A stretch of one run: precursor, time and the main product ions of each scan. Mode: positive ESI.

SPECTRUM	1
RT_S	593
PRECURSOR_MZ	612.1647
#Product m/z  abundance
223.0648  58.5
225.0420  54.7
227.0189  11.7
281.0526  42.7
282.0543  9.8
285.0093  10.1
299.0623  100.0
300.0604  23.7
301.0628  12.1
355.0705  73.2
356.0731  24.3
357.0674  11.5
609.3405  30.2
610.3408  18.3
END

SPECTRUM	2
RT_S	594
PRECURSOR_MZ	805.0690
#Product m/z  abundance
177.1182  11.5
186.1168  11.4
233.1771  100.0
234.1786  14.3
291.2201  40.9
313.7290  11.5
349.2585  17.0
350.2644  19.9
379.2963  13.2
429.2829  11.7
603.4088  11.6
619.4213  13.6
679.4779  13.3
715.5261  12.0
END

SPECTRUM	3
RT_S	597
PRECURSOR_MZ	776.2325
#Product m/z  abundance
223.0591  32.1
225.0473  25.8
281.0505  44.7
299.0634  37.8
341.0137  31.8
355.0706  100.0
356.0683  42.3
357.0658  16.7
359.0309  49.0
360.0323  18.2
361.0221  19.7
371.0972  15.9
429.0895  34.2
693.9979  40.2
END

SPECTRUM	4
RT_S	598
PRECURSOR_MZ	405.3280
#Product m/z  abundance
209.1937  2.6
212.1274  2.6
223.0604  2.0
232.0990  1.9
263.1665  4.8
305.1727  1.9
320.0675  2.3
333.2317  1.9
334.2394  36.7
335.2423  17.3
335.2944  1.9
383.1204  2.0
400.6952  2.4
405.3279  100.0
END

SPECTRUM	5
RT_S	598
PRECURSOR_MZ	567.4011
#Product m/z  abundance
176.9856  8.9
178.9702  7.6
199.1637  9.8
282.2800  19.3
310.3112  20.3
322.2627  7.8
327.3389  9.1
430.2854  10.1
433.3188  7.7
439.2028  8.2
451.3268  9.7
453.4348  9.8
564.6049  15.1
567.4015  100.0
END

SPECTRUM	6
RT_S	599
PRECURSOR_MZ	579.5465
#Product m/z  abundance
255.0000  19.9
280.2619  30.3
281.2964  41.6
282.2809  100.0
283.2792  17.3
295.2737  19.5
296.2643  22.9
299.3043  42.0
309.3281  16.6
310.3105  44.5
323.3051  37.3
324.2883  75.6
327.0957  16.7
341.3129  33.1
END

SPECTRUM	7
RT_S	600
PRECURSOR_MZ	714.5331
#Product m/z  abundance
216.1631  30.5
255.1692  17.5
353.2785  22.6
371.2550  30.5
429.2892  17.8
574.4879  29.8
575.5062  100.0
576.5014  24.5
577.4952  18.6
597.4749  17.3
603.2495  16.9
659.4333  24.6
659.5118  27.2
678.2534  16.4
END

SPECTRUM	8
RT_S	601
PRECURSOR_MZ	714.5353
#Product m/z  abundance
233.1774  47.1
271.1682  14.3
282.2816  17.1
291.2132  19.1
299.0804  17.1
363.2986  15.9
367.1123  14.3
573.4798  31.7
575.5011  100.0
576.5048  29.9
599.5025  33.7
601.5195  14.5
618.5134  15.6
711.4654  28.3
END

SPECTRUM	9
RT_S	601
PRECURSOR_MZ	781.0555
#Product m/z  abundance
203.1278  40.5
291.2176  34.2
299.0594  36.7
355.0700  100.0
356.0695  56.2
357.0659  66.9
359.0283  30.6
360.0268  35.8
371.1034  44.7
372.1058  34.5
373.0971  36.0
429.0971  24.9
431.0821  43.1
693.9864  40.0
END

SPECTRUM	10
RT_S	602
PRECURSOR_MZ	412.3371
#Product m/z  abundance
211.9922  1.9
215.0719  2.4
216.1804  1.6
219.1387  2.7
239.1233  2.5
244.2010  2.0
270.2869  2.5
327.1794  1.8
337.0867  2.6
342.2583  1.8
346.0328  2.5
354.3665  3.0
410.3313  2.0
412.3375  100.0
END

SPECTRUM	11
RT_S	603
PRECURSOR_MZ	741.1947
#Product m/z  abundance
225.0438  20.6
239.0948  28.4
281.0503  21.7
299.0612  100.0
300.0595  27.9
301.0570  12.4
341.0173  22.6
344.9809  14.4
355.0687  14.7
359.0276  71.1
360.0287  17.4
361.0240  13.2
415.0365  27.2
416.0381  13.2
END

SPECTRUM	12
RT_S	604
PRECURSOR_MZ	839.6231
#Product m/z  abundance
186.1252  23.9
233.1742  100.0
234.1738  27.0
255.1549  13.3
291.2150  55.5
349.2630  30.5
407.2968  24.3
465.3352  16.9
466.3365  12.9
487.3260  14.5
781.1953  42.1
782.1882  45.1
783.1830  20.2
784.1903  25.0
END

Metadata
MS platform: maXis
This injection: run type: blank; method: C18 reversed phase, ESI, maXis Q-TOF
Study: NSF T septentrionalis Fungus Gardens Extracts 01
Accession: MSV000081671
